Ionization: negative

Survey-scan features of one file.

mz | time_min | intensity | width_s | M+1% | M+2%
885.558 | 1.43 | 1.8e6 | 12 | 49 | 28
788.553 | 1.43 | 7.4e5 | 17 | 48 | 16
654.306 | 1.47 | 1.2e6 | 10 | 32 | 5
766.548 | 1.48 | 6.9e5 | 54 | 48 | 19
868.579 | 1.50 | 6.8e5 | 33 | 52 | -
870.594 | 1.53 | 6.3e5 | 38 | 50 | -
283.265 | 1.55 | 2.1e6 | 17 | 20 | 2
255.233 | 1.55 | 3.1e6 | 18 | 17 | -
820.577 | 1.55 | 2.0e6 | 54 | 46 | 14
846.595 | 1.55 | 1.5e6 | 51 | 54 | -
818.562 | 1.58 | 8.5e5 | 39 | 48 | -
374.246 | 1.62 | 2.4e6 | 17 | 24 | 3
792.546 | 1.63 | 1.3e6 | 39 | 48 | 15
157.124 | 2.13 | 9.6e5 | 33 | - | -
192.049 | 2.16 | 1.5e6 | 38 | - | -
242.177 | 2.16 | 6.5e5 | 31 | 14 | -
333.092 | 2.18 | 1.4e6 | 39 | 17 | 4
143.108 | 2.18 | 6.8e5 | 48 | 9 | -
481.102 | 2.25 | 8.1e5 | 18 | - | -
129.092 | 2.31 | 7.2e5 | 35 | 8 | -
421.080 | 2.33 | 8.9e5 | 21 | 16 | -
405.086 | 2.33 | 8.6e5 | 20 | - | -
115.077 | 2.48 | 9.5e5 | 18 | - | -
144.031 | 2.56 | 1.6e6 | 6 | - | -
84.009 | 2.56 | 6.1e5 | 6 | - | -
259.533 | 2.61 | 4.7e6 | 28 | - | -
259.031 | 2.65 | 1.6e7 | 28 | - | -
519.070 | 2.68 | 1.2e6 | 27 | - | -
485.122 | 2.68 | 1.0e6 | 48 | - | -
144.031 | 2.71 | 4.8e6 | 9 | - | -
483.117 | 2.73 | 2.2e7 | 55 | 19 | -
482.121 | 2.73 | 5.3e6 | 53 | - | -
467.086 | 2.73 | 7.6e5 | 28 | - | -
204.052 | 2.73 | 1.6e6 | 31 | 9 | -
83.014 | 2.73 | 9.3e5 | 79 | - | -
452.095 | 2.73 | 8.9e5 | 42 | - | -
115.077 | 2.73 | 6.5e5 | 15 | - | -
144.031 | 2.78 | 4.7e6 | 6 | 5 | 1
84.009 | 2.78 | 2.3e6 | 15 | - | -
129.020 | 2.81 | 2.0e6 | 7 | - | -
260.029 | 2.81 | 1.2e6 | 30 | - | -
450.095 | 2.81 | 1.1e6 | 49 | - | -
121.030 | 2.86 | 6.4e5 | 39 | 8 | -
114.936 | 2.91 | 6.6e5 | 6 | - | -
422.100 | 2.93 | 2.4e6 | 23 | - | -
391.070 | 2.93 | 1.1e6 | 19 | 16 | 3
423.096 | 2.93 | 9.7e6 | 24 | 16 | 4
130.931 | 2.93 | 1.6e6 | 6 | - | -
205.036 | 2.98 | 1.8e6 | 28 | - | -
161.046 | 3.01 | 9.5e5 | 22 | - | -
303.498 | 3.01 | 6.3e5 | 17 | 31 | -
130.931 | 3.03 | 2.2e6 | 19 | - | -
114.936 | 3.03 | 1.4e6 | 22 | - | -
123.902 | 3.03 | 8.3e5 | 19 | - | -
259.046 | 3.05 | 1.4e6 | 19 | 11 | 3
132.930 | 3.06 | 9.7e5 | 25 | - | -
103.004 | 3.13 | 7.9e5 | 4 | - | -
116.935 | 3.13 | 6.6e5 | 25 | - | -
161.010 | 3.16 | 2.3e6 | 19 | - | -
89.025 | 3.18 | 3.8e6 | 27 | 3 | -
117.019 | 3.18 | 3.1e6 | 19 | - | -
135.030 | 3.18 | 2.5e6 | 37 | 4 | -
71.014 | 3.18 | 1.1e6 | 27 | - | -
115.004 | 3.21 | 1.1e6 | 6 | - | -
103.004 | 3.26 | 1.7e6 | 7 | 4 | -
75.009 | 3.26 | 7.5e5 | 7 | - | -
115.004 | 3.31 | 1.4e6 | 6 | - | -
145.015 | 3.33 | 9.8e6 | 42 | 6 | 1
203.020 | 3.36 | 3.6e6 | 24 | 7 | -
379.070 | 3.36 | 1.9e6 | 22 | 13 | 3
407.065 | 3.36 | 1.6e6 | 12 | 15 | -
99.009 | 3.36 | 1.4e6 | 67 | - | -
335.080 | 3.36 | 6.1e5 | 13 | 12 | -
228.052 | 3.36 | 5.8e5 | 24 | 11 | -
129.020 | 3.46 | 6.4e6 | 42 | - | -
144.031 | 3.66 | 1.1e6 | 28 | - | -
129.020 | 3.78 | 6.1e6 | 10 | - | -
111.009 | 3.78 | 1.3e6 | 91 | - | -
85.030 | 3.78 | 6.4e5 | 97 | - | -
75.009 | 3.83 | 6.1e6 | 10 | - | -
452.094 | 3.83 | 8.3e5 | 49 | 22 | -
103.004 | 3.88 | 6.6e6 | 9 | - | -
75.009 | 3.91 | 1.4e7 | 7 | - | -
749.145 | 3.96 | 8.0e5 | 21 | 29 | 9
103.004 | 3.98 | 9.7e6 | 25 | 4 | -
468.118 | 3.98 | 5.8e5 | 66 | - | -
468.105 | 4.01 | 4.3e6 | 47 | - | -
178.051 | 4.01 | 1.8e6 | 33 | 11 | -
450.095 | 4.01 | 1.2e6 | 46 | - | -
469.102 | 4.02 | 1.8e7 | 47 | 18 | 5
363.075 | 4.02 | 9.0e6 | 42 | 13 | -
451.091 | 4.02 | 4.8e6 | 49 | - | -
362.079 | 4.02 | 2.2e6 | 46 | - | -
277.021 | 4.02 | 1.3e6 | 27 | 12 | -
89.025 | 4.10 | 8.8e6 | 6 | - | -
161.010 | 4.15 | 2.0e6 | 9 | - | -
99.009 | 4.15 | 1.3e6 | 9 | - | -
75.009 | 4.18 | 1.7e7 | 6 | - | -
75.009 | 4.23 | 1.7e7 | 13 | - | -
89.025 | 4.25 | 1.6e7 | 10 | - | -
407.065 | 4.30 | 1.5e6 | 28 | - | -
75.009 | 4.30 | 1.1e7 | 15 | - | -
161.010 | 4.30 | 2.9e6 | 9 | - | -
99.009 | 4.30 | 1.6e6 | 7 | - | -
287.041 | 4.30 | 6.0e5 | 46 | - | -
451.055 | 4.42 | 1.2e7 | 36 | - | -
379.017 | 4.42 | 2.5e6 | 24 | - | -
411.043 | 4.42 | 2.2e6 | 30 | 16 | -
437.076 | 4.42 | 1.3e6 | 54 | 19 | -
389.018 | 4.42 | 9.0e5 | 34 | - | -
117.019 | 4.42 | 2.2e7 | 40 | 4 | -
89.025 | 4.42 | 1.8e7 | 7 | 3 | 1
221.031 | 4.42 | 1.5e7 | 43 | - | -
99.009 | 4.42 | 1.7e6 | 12 | - | -
73.030 | 4.42 | 1.1e6 | 41 | - | -
189.005 | 4.45 | 8.2e6 | 35 | 7 | 2
149.046 | 4.45 | 5.4e6 | 44 | - | -
71.014 | 4.45 | 3.6e6 | 43 | 3 | -
450.059 | 4.47 | 3.0e6 | 36 | - | -
218.104 | 4.50 | 8.4e5 | 52 | - | -
443.069 | 4.52 | 7.4e6 | 39 | 15 | 4
452.058 | 4.52 | 2.1e6 | 34 | - | -
174.099 | 4.52 | 2.7e6 | 24 | - | -
164.072 | 4.52 | 2.0e6 | 24 | 11 | -
222.034 | 4.52 | 1.2e6 | 40 | - | -
89.025 | 4.55 | 1.8e7 | 13 | - | -
421.044 | 4.55 | 4.0e6 | 42 | 15 | -
420.048 | 4.55 | 1.0e6 | 41 | - | -
393.049 | 4.55 | 9.5e5 | 57 | - | -
465.051 | 4.57 | 6.7e5 | 50 | - | -
94.981 | 4.70 | 2.4e6 | 280 | - | -
395.048 | 4.72 | 6.2e5 | 50 | 17 | -
89.025 | 4.75 | 1.2e7 | 15 | - | -
409.081 | 4.84 | 6.9e6 | 64 | 15 | -
258.062 | 4.84 | 2.8e6 | 30 | 12 | -
408.084 | 4.86 | 1.7e6 | 64 | - | -
367.053 | 4.86 | 9.4e5 | 41 | - | -
130.088 | 4.94 | 2.5e6 | 6 | - | -
163.025 | 4.97 | 1.2e6 | 15 | - | -
130.088 | 5.17 | 6.6e6 | 18 | - | -
137.105 | 5.19 | 2.5e6 | 55 | - | -
142.999 | 5.57 | 7.6e5 | 12 | - | -
187.025 | 5.64 | 7.9e5 | 58 | - | -
130.088 | 5.67 | 6.2e6 | 21 | - | -
147.030 | 5.69 | 2.7e6 | 13 | - | -
112.988 | 5.72 | 1.9e6 | 10 | - | -
85.030 | 5.77 | 2.3e6 | 21 | - | -
112.988 | 5.79 | 3.1e6 | 4 | - | -
163.025 | 5.82 | 9.4e6 | 34 | - | -
147.030 | 5.82 | 5.9e6 | 7 | - | -
135.030 | 5.82 | 2.7e6 | 7 | - | -
135.030 | 5.89 | 3.0e6 | 4 | - | -
85.030 | 5.91 | 3.4e6 | 9 | - | -
365.037 | 5.91 | 2.1e6 | 22 | 15 | -
177.041 | 5.91 | 1.7e6 | 60 | - | -
364.053 | 5.91 | 1.4e6 | 22 | - | -
87.009 | 5.91 | 1.4e6 | 15 | - | -
102.020 | 5.94 | 2.3e6 | 15 | - | -
174.013 | 5.94 | 1.1e6 | 31 | - | -
115.004 | 5.94 | 7.1e5 | 43 | - | -
233.031 | 5.96 | 8.6e6 | 50 | - | -
142.999 | 5.96 | 8.2e6 | 30 | 6 | 1
413.058 | 5.96 | 6.8e6 | 30 | 16 | 3
391.034 | 5.96 | 6.1e6 | 34 | 12 | -
111.009 | 5.96 | 5.9e6 | 36 | - | -
347.027 | 5.96 | 5.8e6 | 25 | 13 | 3
383.048 | 5.96 | 5.8e6 | 25 | 14 | -
221.031 | 5.96 | 5.0e6 | 37 | 8 | -
401.058 | 5.96 | 2.1e6 | 24 | 14 | 4
409.044 | 5.96 | 1.8e6 | 30 | 12 | 5
390.037 | 5.96 | 1.5e6 | 36 | - | -
149.046 | 5.96 | 1.4e6 | 42 | - | -
83.014 | 5.96 | 1.3e6 | 25 | 6 | -
129.020 | 5.99 | 3.4e7 | 37 | 6 | 1
191.020 | 5.99 | 3.3e7 | 36 | 7 | 1
173.010 | 5.99 | 1.6e7 | 31 | - | -
147.030 | 5.99 | 8.3e6 | 25 | 6 | 1
99.009 | 5.99 | 6.7e6 | 34 | 5 | -
190.036 | 5.99 | 5.2e6 | 34 | - | -
112.988 | 5.99 | 4.4e6 | 21 | 4 | -
135.030 | 5.99 | 3.4e6 | 15 | - | -
209.031 | 5.99 | 1.9e6 | 48 | 7 | -
165.041 | 5.99 | 1.7e6 | 28 | 6 | -
226.997 | 5.99 | 1.4e6 | 21 | 7 | 36
362.042 | 5.99 | 8.7e5 | 82 | - | -
349.059 | 5.99 | 8.5e5 | 28 | 11 | -
144.007 | 5.99 | 7.9e5 | 137 | - | -
203.083 | 5.99 | 5.8e5 | 25 | 12 | -
234.034 | 6.06 | 7.3e5 | 54 | 20 | -
355.053 | 6.19 | 5.3e6 | 82 | 12 | -
135.030 | 6.24 | 3.4e6 | 9 | - | -
163.025 | 6.34 | 1.6e7 | 84 | 6 | 2
99.009 | 6.41 | 3.3e6 | 9 | - | -
363.039 | 6.49 | 3.3e6 | 82 | 11 | -
87.009 | 6.49 | 9.0e5 | 50 | - | -
381.049 | 6.49 | 7.2e5 | 57 | 15 | -
334.047 | 6.49 | 6.5e5 | 34 | - | -
335.044 | 6.51 | 2.4e6 | 34 | 13 | -
75.009 | 6.54 | 6.6e5 | 24 | - | -
177.041 | 6.71 | 1.5e6 | 11 | - | -
